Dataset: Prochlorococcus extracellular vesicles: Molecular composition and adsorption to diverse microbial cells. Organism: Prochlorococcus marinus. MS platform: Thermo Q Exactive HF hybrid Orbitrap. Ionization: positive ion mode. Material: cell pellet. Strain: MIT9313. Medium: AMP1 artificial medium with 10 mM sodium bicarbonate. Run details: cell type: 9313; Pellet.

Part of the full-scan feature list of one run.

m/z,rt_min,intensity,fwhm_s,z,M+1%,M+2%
151.112,0.04,7.8e5,6,-,-,-
133.101,0.04,6.3e5,5,-,-,-
137.060,0.04,6.2e5,5,-,-,-
97.102,0.04,6.1e5,5,-,-,-
125.060,0.04,5.9e5,6,-,-,-
149.096,0.04,5.8e5,6,1,10,-
161.096,0.04,5.4e5,6,-,-,-
103.076,0.04,5.2e5,5,-,-,-
153.091,0.04,4.8e5,6,-,-,-
143.143,0.04,4.8e5,5,-,-,-
139.075,0.04,4.6e5,6,-,-,-
145.122,0.04,4.4e5,5,-,-,-
137.096,0.04,4.1e5,6,-,-,-
131.107,0.04,3.7e5,5,-,-,-
135.044,0.04,3.4e5,6,-,-,-
104.050,0.04,3.3e5,4,-,-,-
149.132,0.04,3.0e5,5,-,-,-
148.039,0.04,3.0e5,4,-,-,-
153.055,0.04,2.9e5,5,-,-,-
170.027,0.04,2.8e5,6,-,-,-
131.086,0.04,2.4e5,5,-,-,-
199.169,0.04,2.3e5,6,-,-,-
125.023,0.04,2.2e5,5,-,-,-
161.133,0.04,2.1e5,5,-,-,-
164.096,0.04,2.0e5,4,-,-,-
159.117,0.04,2.0e5,5,-,-,-
170.096,0.04,2.0e5,6,-,-,-
145.101,0.04,2.0e5,5,-,-,-
167.143,0.04,1.8e5,6,-,-,-
157.101,0.04,1.7e5,5,-,-,-
139.039,0.04,1.6e5,5,-,-,-
127.039,0.04,1.6e5,6,-,-,-
175.112,0.04,1.5e5,6,-,-,-
159.011,0.04,1.5e5,5,-,-,-
175.148,0.04,1.4e5,5,-,-,-
181.159,0.04,1.4e5,6,-,-,-
151.148,0.04,1.4e5,6,-,-,-
141.055,0.04,1.3e5,6,-,-,-
189.163,0.04,1.2e5,5,-,-,-
193.159,0.04,1.2e5,6,-,-,-
103.055,0.04,1.2e5,6,-,-,-
171.117,0.04,1.2e5,4,-,-,-
201.184,0.04,1.2e5,5,-,-,-
201.163,0.04,1.1e5,5,-,-,-
177.127,0.04,1.1e5,6,-,-,-
191.179,0.04,1.0e5,5,-,-,-
195.175,0.04,1.0e5,5,-,-,-
173.133,0.04,9.6e4,5,-,-,-
179.143,0.04,7.3e4,6,-,-,-
175.075,0.04,7.1e4,5,-,-,-
211.206,0.04,7.1e4,5,-,-,-
185.133,0.04,6.7e4,4,-,-,-
109.065,0.05,7.8e5,6,-,-,-
129.091,0.05,7.3e5,6,-,-,-
143.107,0.05,5.7e5,6,-,-,-
127.112,0.05,5.7e5,6,-,-,-
163.075,0.05,4.8e5,6,-,-,-
141.091,0.05,4.6e5,6,-,-,-
149.060,0.05,4.3e5,6,-,-,-
133.065,0.05,3.6e5,6,-,-,-
147.080,0.05,3.4e5,6,-,-,-
141.127,0.05,3.2e5,6,-,-,-
179.106,0.05,3.1e5,6,-,-,-
155.107,0.05,3.1e5,6,-,-,-
151.075,0.05,3.1e5,6,-,-,-
167.107,0.05,2.9e5,6,-,-,-
111.117,0.05,2.8e5,6,-,-,-
165.091,0.05,2.5e5,6,-,-,-
117.070,0.05,2.5e5,6,-,-,-
181.122,0.05,1.8e5,6,-,-,-
183.174,0.05,1.7e5,6,-,-,-
145.065,0.05,1.7e5,6,-,-,-
177.091,0.05,1.7e5,6,-,-,-
185.154,0.05,1.4e5,6,-,-,-
177.164,0.05,1.3e5,5,-,-,-
183.138,0.05,1.2e5,6,-,-,-
147.044,0.05,1.1e5,6,-,-,-
131.049,0.05,1.1e5,5,-,-,-
197.154,0.05,1.0e5,6,-,-,-
122.060,0.05,9.2e4,11,-,-,-
211.169,0.05,7.7e4,6,-,-,-
150.048,0.05,7.0e4,4,-,-,-
115.054,0.05,7.0e4,5,-,-,-
213.185,0.05,6.7e4,5,-,-,-
136.022,0.07,6.0e5,7,-,-,-
159.138,0.07,5.5e5,5,-,-,-
221.153,0.07,4.0e5,6,-,-,-
199.180,0.07,3.3e5,5,-,-,-
429.089,0.07,3.1e5,4,-,-,-
186.185,0.07,2.9e5,4,-,-,-
203.179,0.07,2.4e5,5,-,-,-
191.143,0.07,1.4e5,5,-,-,-
237.185,0.07,1.2e5,6,-,-,-
183.080,0.07,1.1e5,6,-,-,-
121.032,0.07,1.1e5,5,-,-,-
203.143,0.07,1.0e5,3,-,-,-
221.190,0.07,9.5e4,6,-,-,-
253.179,0.07,9.3e4,6,-,-,-
205.159,0.07,7.1e4,5,-,-,-
112.051,0.08,5.6e5,7,-,-,-
161.082,0.08,2.3e5,4,-,-,-
109.040,0.08,1.7e5,7,-,-,-
120.056,0.08,1.1e5,5,-,-,-
101.035,0.10,4.8e5,5,-,-,-
81.045,0.10,4.5e5,4,-,-,-
102.055,0.10,4.0e5,4,-,-,-
137.082,0.10,3.8e5,152,-,-,-
115.051,0.10,3.6e5,4,-,-,-
103.051,0.10,2.0e5,3,-,-,-
197.104,0.10,1.9e5,5,-,-,-
93.022,0.10,1.7e5,7,-,-,-
150.066,0.10,1.7e5,13,-,-,-
138.066,0.12,7.7e5,10,-,-,-
126.066,0.12,7.4e5,34,-,-,-
109.076,0.12,6.9e5,12,-,-,-
100.051,0.12,6.4e5,9,-,-,-
115.087,0.12,6.2e5,7,-,-,-
186.944,0.12,6.1e5,4,-,-,-
142.098,0.12,5.3e5,14,-,-,-
138.103,0.12,5.2e5,4,-,-,-
128.082,0.12,4.8e5,25,-,-,-
152.082,0.12,4.8e5,13,-,-,-
152.118,0.12,4.7e5,3,-,-,-
150.103,0.12,4.6e5,5,-,-,-
116.082,0.12,4.3e5,16,-,-,-
149.082,0.12,4.2e5,58,-,-,-
130.098,0.12,4.2e5,9,-,-,-
162.907,0.12,3.8e5,3,-,-,-
100.087,0.12,3.7e5,8,-,-,-
139.087,0.12,3.7e5,7,-,-,-
144.077,0.12,3.7e5,4,-,-,-
140.118,0.12,3.6e5,4,-,-,-
96.045,0.12,3.6e5,24,-,-,-
166.098,0.12,3.5e5,14,-,-,-
117.066,0.12,3.5e5,15,-,-,-
167.093,0.12,3.5e5,24,-,-,-
143.082,0.12,3.2e5,11,-,-,-
153.077,0.12,3.2e5,34,-,-,-
89.072,0.12,3.1e5,6,-,-,-
144.113,0.12,3.0e5,9,-,-,-
153.114,0.12,3.0e5,4,-,-,-
165.114,0.12,2.9e5,8,-,-,-
110.060,0.12,2.7e5,26,-,-,-
117.103,0.12,2.7e5,4,-,-,-
160.097,0.12,2.6e5,6,-,-,-
96.056,0.12,2.6e5,10,-,-,-
108.056,0.12,2.5e5,8,-,-,-
170.093,0.12,2.5e5,22,-,-,-
156.077,0.12,2.3e5,17,-,-,-
134.071,0.12,2.3e5,15,-,-,-
184.108,0.12,2.2e5,10,-,-,-
112.076,0.12,2.2e5,4,-,-,-
155.093,0.12,2.1e5,9,-,-,-
120.973,0.12,2.1e5,6,-,-,-
144.102,0.12,2.1e5,5,-,-,-
155.081,0.12,2.1e5,9,-,-,-
131.082,0.12,2.0e5,9,-,-,-
112.062,0.12,2.0e5,5,-,-,-
164.082,0.12,1.9e5,16,-,-,-
168.077,0.12,1.9e5,17,-,-,-
157.097,0.12,1.8e5,10,-,-,-
141.077,0.12,1.7e5,43,-,-,-
167.129,0.12,1.6e5,4,-,-,-
137.071,0.12,1.6e5,12,-,-,-
209.013,0.12,1.5e5,8,-,-,-
165.077,0.12,1.4e5,123,-,-,-
158.092,0.12,1.4e5,24,-,-,-
128.071,0.12,1.4e5,6,-,-,-
164.118,0.12,1.3e5,5,-,-,-
195.088,0.12,1.3e5,14,-,-,-
154.062,0.12,1.2e5,13,-,-,-
159.113,0.12,1.1e5,10,-,-,-
178.098,0.12,1.0e5,17,-,-,-
86.097,0.12,1.0e5,4,-,-,-
209.103,0.12,8.4e4,15,-,-,-
156.102,0.12,7.8e4,8,-,-,-
194.093,0.12,7.3e4,8,-,-,-
180.138,0.12,7.1e4,9,-,-,-
192.124,0.12,6.8e4,12,-,-,-
220.119,0.12,6.5e4,94,-,-,-
102.067,0.13,5.7e5,22,-,-,-
154.097,0.13,5.4e5,22,-,-,-
156.113,0.13,3.3e5,8,-,-,-
141.066,0.13,3.0e5,38,-,-,-
148.993,0.13,2.9e5,8,-,-,-
145.097,0.13,2.7e5,31,-,-,-
181.108,0.13,2.5e5,26,-,-,-
202.975,0.13,1.9e5,7,-,-,-
147.113,0.13,1.9e5,19,-,-,-
182.093,0.13,1.4e5,12,-,-,-
193.109,0.13,1.3e5,124,-,-,-
99.067,0.13,1.3e5,90,-,-,-
180.113,0.13,1.3e5,9,-,-,-
80.949,0.13,1.1e5,8,-,-,-
232.937,0.13,1.1e5,4,-,-,-
138.055,0.13,1.1e5,9,-,-,-
298.909,0.13,1.0e5,6,-,-,-
166.975,0.13,9.9e4,8,-,-,-
177.139,0.13,9.7e4,4,-,-,-
136.994,0.13,8.6e4,8,-,-,-
173.140,0.13,8.5e4,5,-,-,-
180.124,0.13,8.4e4,5,-,-,-
149.071,0.13,8.3e4,10,-,-,-
212.033,0.15,2.1e5,23,-,-,-
256.059,0.15,1.2e5,15,-,-,-
169.072,0.15,7.6e4,127,-,-,-
183.088,0.16,6.6e4,54,-,-,-
150.077,0.18,9.0e4,49,-,-,-
195.124,0.18,8.1e4,9,-,-,-
272.970,0.20,2.4e5,109,-,-,-
223.977,0.20,8.9e4,107,-,-,-
108.081,0.24,2.6e5,42,-,-,-
94.066,0.26,7.1e5,34,1,6,-
231.116,0.26,1.5e5,14,-,-,-
91.051,0.26,8.8e4,72,-,-,-
122.097,0.28,1.4e5,62,-,-,-
158.027,0.28,8.0e4,12,-,-,-
158.097,0.34,1.9e5,48,-,-,-
381.110,0.34,8.9e4,49,-,-,-
216.085,0.34,8.4e4,12,-,-,-
146.980,0.36,4.7e5,450,-,-,-
136.112,0.37,6.9e4,83,-,-,-
88.113,0.45,2.7e5,96,-,-,-
130.065,0.45,1.3e5,91,-,-,-
157.170,0.51,2.2e5,450,-,-,-
587.454,0.56,1.4e5,147,-,-,-
124.041,0.63,9.1e4,32,-,-,-
270.279,0.77,9.7e4,148,-,-,-
210.197,0.85,8.8e4,97,-,-,-
103.132,0.85,8.1e4,89,-,-,-
182.190,1.01,2.1e5,4,-,-,-
143.154,1.01,1.5e5,99,-,-,-
126.077,1.01,8.0e4,46,-,-,-
124.041,1.10,9.4e4,33,-,-,-
144.081,1.19,1.4e5,20,-,-,-
112.062,1.19,1.1e5,18,-,-,-
220.170,1.19,9.5e4,148,-,-,-
150.112,1.19,6.8e4,145,-,-,-
231.116,1.20,9.0e4,21,-,-,-
463.163,1.25,7.2e4,85,-,-,-
319.055,1.26,1.5e5,86,-,-,-
376.319,1.26,7.1e4,92,-,-,-
135.067,1.33,1.4e5,150,-,-,-
167.079,1.35,1.7e5,81,-,-,-
185.115,1.35,1.7e5,17,-,-,-
153.063,1.35,8.5e4,18,-,-,-
139.076,1.35,8.4e4,86,-,-,-
273.167,1.35,6.7e4,64,-,-,-
124.041,1.41,1.0e5,24,-,-,-
195.186,1.41,7.9e4,147,-,-,-
211.181,1.42,8.4e4,149,-,-,-
452.147,1.44,1.3e5,96,-,-,-
245.201,1.47,1.3e5,147,-,-,-
165.062,1.50,1.1e5,136,-,-,-
103.098,1.62,6.8e4,93,-,-,-
353.936,1.69,4.4e5,98,-,-,-
261.121,1.69,1.4e5,17,-,-,-
124.043,1.69,8.6e4,7,-,-,-
143.114,1.69,7.4e4,147,-,-,-
168.069,1.71,4.8e5,47,-,-,-
338.342,1.71,2.2e5,148,1,31,-
355.934,1.71,1.8e5,50,-,-,-
444.271,1.71,1.4e5,8,-,-,-
373.093,1.71,9.8e4,37,-,-,-
288.944,1.71,8.2e4,46,-,-,-
354.337,1.71,8.1e4,85,-,-,-
139.050,1.71,7.2e4,103,-,-,-
190.107,1.73,6.9e5,8,1,9,-
806.509,1.73,4.2e5,6,1,46,-
194.085,1.73,3.2e5,8,-,-,-
736.513,1.73,2.0e5,6,1,43,-
300.192,1.73,1.8e5,8,-,-,-
313.176,1.73,1.8e5,9,-,-,-
400.244,1.73,1.6e5,8,-,-,-
547.473,1.73,1.4e5,5,-,-,-
276.196,1.73,1.4e5,147,-,-,-
193.134,1.73,1.2e5,60,-,-,-
354.051,1.73,1.1e5,10,-,-,-
299.121,1.73,9.4e4,5,-,-,-
311.258,1.73,8.6e4,4,-,-,-
837.477,1.73,8.3e4,8,-,-,-
854.566,1.73,7.4e4,4,-,-,-
365.207,1.73,7.3e4,7,-,-,-
257.150,1.73,7.2e4,17,-,-,-
285.029,1.73,6.8e4,14,-,-,-
306.030,1.73,6.8e4,63,-,-,-
383.218,1.73,6.7e4,11,-,-,-
787.464,1.74,7.5e5,6,1,45,-
292.014,1.74,6.1e5,105,-,-,-
239.139,1.74,5.9e5,9,1,13,-
780.493,1.74,5.8e5,6,1,48,-
789.480,1.74,3.5e5,6,1,42,-
815.495,1.74,3.3e5,7,1,42,-
164.040,1.74,2.4e5,5,-,-,-
826.535,1.74,2.3e5,6,1,38,-
756.493,1.74,2.2e5,6,1,46,-
809.446,1.74,1.8e5,8,1,55,-
811.460,1.74,1.2e5,6,-,-,-
796.524,1.74,1.0e5,5,-,-,-
813.480,1.74,1.0e5,6,-,-,-
796.488,1.74,9.9e4,5,-,-,-
285.242,1.74,9.9e4,6,-,-,-
105.074,1.74,9.4e4,78,-,-,-
824.519,1.74,9.0e4,5,-,-,-
536.350,1.74,8.3e4,4,-,-,-
336.326,1.74,8.1e4,25,-,-,-
828.548,1.74,8.0e4,4,-,-,-
273.148,1.74,7.8e4,6,-,-,-
313.274,1.74,7.7e4,4,-,-,-
423.183,1.74,6.5e4,87,-,-,-
305.132,1.84,1.3e5,6,-,-,-
680.481,1.85,5.1e5,6,1,41,15
724.507,1.85,3.5e5,7,1,56,-
702.214,1.85,1.8e5,5,1,62,47
776.233,1.85,1.4e5,5,1,63,46
179.064,1.85,1.3e5,7,-,-,-
850.252,1.85,7.2e4,5,1,86,66
371.281,1.85,7.1e4,5,-,-,-
536.438,1.87,7.7e5,7,1,48,-
803.560,1.87,4.7e5,7,1,50,15
663.454,1.87,3.8e5,6,1,56,-
628.195,1.87,2.1e5,6,1,59,41
554.176,1.87,2.1e5,5,1,54,-
721.508,1.87,2.0e5,6,1,45,-
701.410,1.87,1.1e5,7,-,-,-
685.436,1.87,1.0e5,6,-,-,-
293.191,1.87,9.3e4,6,-,-,-
376.319,1.87,7.1e4,48,-,-,-
95.044,1.87,6.9e4,142,-,-,-
391.284,1.88,6.4e5,5,1,26,-
552.433,1.88,4.4e5,6,1,46,-
293.095,1.88,3.2e5,7,1,16,-
413.266,1.88,2.9e5,6,1,24,-
891.527,1.88,2.3e5,8,1,71,38
452.337,1.88,1.8e5,5,-,-,-
149.023,1.88,1.7e5,9,-,-,-
531.391,1.88,1.4e5,7,-,-,-
735.523,1.88,1.0e5,6,-,-,-
371.101,1.88,8.4e4,5,-,-,-
568.428,1.90,3.7e5,7,1,43,-
213.033,1.90,2.3e5,7,-,-,-
190.051,1.90,1.2e5,42,-,-,-
236.165,1.90,1.2e5,6,-,-,-
230.059,1.90,7.9e4,5,-,-,-
253.064,1.92,6.0e5,7,1,12,-
589.245,1.92,1.8e5,12,1,43,-
270.091,1.92,8.7e4,4,-,-,-
718.547,1.93,1.6e5,6,1,46,-
723.503,1.93,1.1e5,6,-,-,-
304.175,1.95,5.1e5,6,1,16,-
376.259,1.95,3.7e5,6,1,22,-
348.202,1.95,3.5e5,6,-,-,-
344.207,1.95,9.3e4,6,-,-,-
716.532,1.95,7.1e4,7,-,-,-
393.286,1.96,7.8e5,6,1,21,-
309.131,1.96,1.7e5,7,-,-,-
330.228,1.96,1.3e5,8,-,-,-
226.118,1.96,1.1e5,6,-,-,-
353.157,1.96,8.5e4,6,-,-,-
170.056,1.96,7.7e4,4,-,-,-
415.212,1.98,3.9e5,7,1,27,-
476.265,1.98,1.4e5,7,-,-,-
337.158,1.98,7.5e4,6,-,-,-
434.313,1.98,7.4e4,7,-,-,-
101.116,1.98,6.9e4,143,-,-,-
432.238,2.00,3.7e5,7,1,24,-
555.318,2.00,2.7e5,7,1,41,-
344.243,2.00,7.1e4,4,-,-,-
308.207,2.01,2.1e5,6,-,-,-
313.162,2.01,1.6e5,10,-,-,-
404.207,2.01,1.1e5,6,-,-,-
279.080,2.01,9.7e4,7,-,-,-
291.180,2.01,9.6e4,7,-,-,-
387.180,2.01,9.4e4,6,-,-,-
453.167,2.01,6.6e4,4,-,-,-
485.359,2.03,1.1e5,7,-,-,-
318.112,2.03,9.1e4,6,-,-,-
249.185,2.03,7.7e4,10,-,-,-
360.238,2.05,1.9e5,8,-,-,-
163.076,2.05,7.6e4,12,-,-,-
261.110,2.06,2.1e5,7,-,-,-
232.069,2.06,2.1e5,5,-,-,-
81.071,2.06,2.0e5,6,-,-,-
272.186,2.06,1.3e5,10,-,-,-
130.025,2.06,1.2e5,6,-,-,-
168.040,2.06,1.0e5,6,-,-,-
350.195,2.08,2.5e5,7,1,16,-
192.138,2.08,1.7e5,9,-,-,-
256.059,2.08,8.9e4,47,-,-,-
446.239,2.08,7.8e4,8,-,-,-
103.098,2.08,7.2e4,47,-,-,-
324.202,2.08,7.1e4,4,-,-,-
257.136,2.08,6.8e4,6,-,-,-
280.176,2.09,2.5e5,6,-,-,-
263.149,2.09,1.6e5,6,-,-,-
143.120,2.09,1.3e5,147,-,-,-
316.321,2.09,1.3e5,13,-,-,-
268.212,2.09,9.5e4,6,-,-,-
253.924,2.09,8.2e4,39,-,-,-
309.227,2.09,7.6e4,6,-,-,-
